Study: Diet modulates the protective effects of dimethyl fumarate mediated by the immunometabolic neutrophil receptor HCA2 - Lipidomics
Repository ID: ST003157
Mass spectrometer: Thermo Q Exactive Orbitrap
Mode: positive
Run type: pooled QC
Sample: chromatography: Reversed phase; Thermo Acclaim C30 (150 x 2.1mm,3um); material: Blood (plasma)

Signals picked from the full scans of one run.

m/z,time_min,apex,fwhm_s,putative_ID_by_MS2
826.4941,1.19,1.4e7,15,
773.9550,1.19,5.4e6,9,
738.4426,1.21,2.8e7,6,
716.4300,1.21,2.5e7,6,
760.4559,1.21,2.3e7,6,
782.4679,1.21,2.2e7,6,
650.3915,1.21,2.0e7,5,
804.4815,1.21,1.7e7,6,
672.9061,1.21,1.1e7,5,
615.7078,1.21,1.0e7,9,
848.5075,1.21,8.1e6,12,
751.9415,1.21,8.0e6,8,
606.3652,1.21,7.7e6,5,
628.8803,1.21,7.5e6,6,
870.5200,1.21,6.7e6,13,
584.3524,1.21,6.5e6,5,
587.0262,1.21,6.4e6,9,
729.9294,1.21,6.2e6,6,
674.8826,1.24,8.4e6,8,
770.9210,1.24,7.7e6,13,
652.8695,1.24,7.1e6,13,
726.8949,1.24,5.9e6,13,
682.8693,1.24,5.3e6,13,
633.3345,1.27,1.1e7,9,
715.3471,1.27,1.0e7,9,
718.9083,1.27,8.9e6,13,
696.8952,1.27,8.7e6,13,
792.9342,1.27,6.9e6,16,
806.9603,1.27,6.5e6,13,
611.3213,1.27,6.1e6,9,
525.2849,1.27,5.4e6,13,
795.4116,1.30,4.2e7,9,
751.3858,1.30,3.9e7,9,
729.3727,1.30,3.7e7,9,
773.3987,1.30,3.6e7,9,
707.3601,1.30,3.2e7,9,
743.3988,1.30,3.1e7,9,
765.4115,1.30,3.0e7,9,
817.4242,1.30,3.0e7,9,
787.4248,1.30,2.7e7,9,
699.3728,1.30,2.6e7,11,
721.3861,1.30,2.4e7,9,
809.4369,1.30,2.4e7,9,
839.4379,1.30,2.3e7,9,
685.3469,1.30,2.2e7,9,
759.3727,1.30,2.1e7,9,
861.4508,1.30,1.9e7,9,
677.3601,1.30,1.8e7,9,
663.3344,1.30,1.7e7,9,
781.3859,1.30,1.7e7,9,
803.3982,1.30,1.7e7,9,
883.4633,1.30,1.6e7,9,
831.4504,1.30,1.6e7,13,
641.3208,1.30,1.6e7,9,
737.3596,1.30,1.5e7,8,
847.4241,1.30,1.4e7,9,
655.3474,1.30,1.4e7,9,
825.4123,1.30,1.2e7,8,
875.4759,1.30,1.1e7,12,
905.4764,1.30,1.0e7,9,
740.9215,1.30,1.0e7,11,
762.9346,1.30,9.7e6,13,
927.4890,1.30,9.4e6,9,
853.4632,1.30,9.3e6,11,
897.4894,1.30,8.9e6,9,
784.9475,1.30,8.8e6,13,
1435.7552,1.30,8.6e6,8,
1303.6775,1.30,7.8e6,9,
869.4373,1.30,7.6e6,9,
1391.7317,1.30,7.6e6,8,
1287.7059,1.30,7.6e6,10,
891.4506,1.30,7.5e6,8,
1155.6268,1.30,7.5e6,9,
693.3344,1.30,7.5e6,10,
748.9084,1.30,7.4e6,12,
1215.6279,1.30,7.4e6,8,
1243.6791,1.30,7.3e6,12,
828.9731,1.30,6.8e6,12,
1331.7294,1.30,6.5e6,10,
1347.7032,1.30,6.5e6,10,
949.5036,1.30,6.4e6,7,
913.4648,1.30,6.3e6,8,
1199.6528,1.30,6.3e6,9,
589.3081,1.30,6.2e6,7,
1111.5998,1.30,5.9e6,8,
1375.7561,1.30,5.9e6,12,
671.3206,1.30,5.8e6,8,
1171.6009,1.30,5.5e6,6,
771.4225,1.33,5.6e6,13,
261.1289,1.33,5.4e6,8,
1259.6523,1.33,5.3e6,10,
337.0589,1.37,1.0e7,8,
359.0409,1.37,5.3e6,8,
331.0422,1.41,1.0e7,14,
293.0956,1.46,1.1e7,13,EDTA; C10H16N2O8 [M+H]+
315.0775,1.51,2.9e7,21,
279.1143,1.68,4.6e7,10,
440.2744,1.78,9.2e6,10,LPC 12:0; C20H42NO7P [M+H]+
518.3218,2.30,1.1e7,14,LPC 18:3; C26H48NO7P [M+H]+
468.3062,2.33,2.6e7,13,LPC 14:0; C22H46NO7P [M+H]+
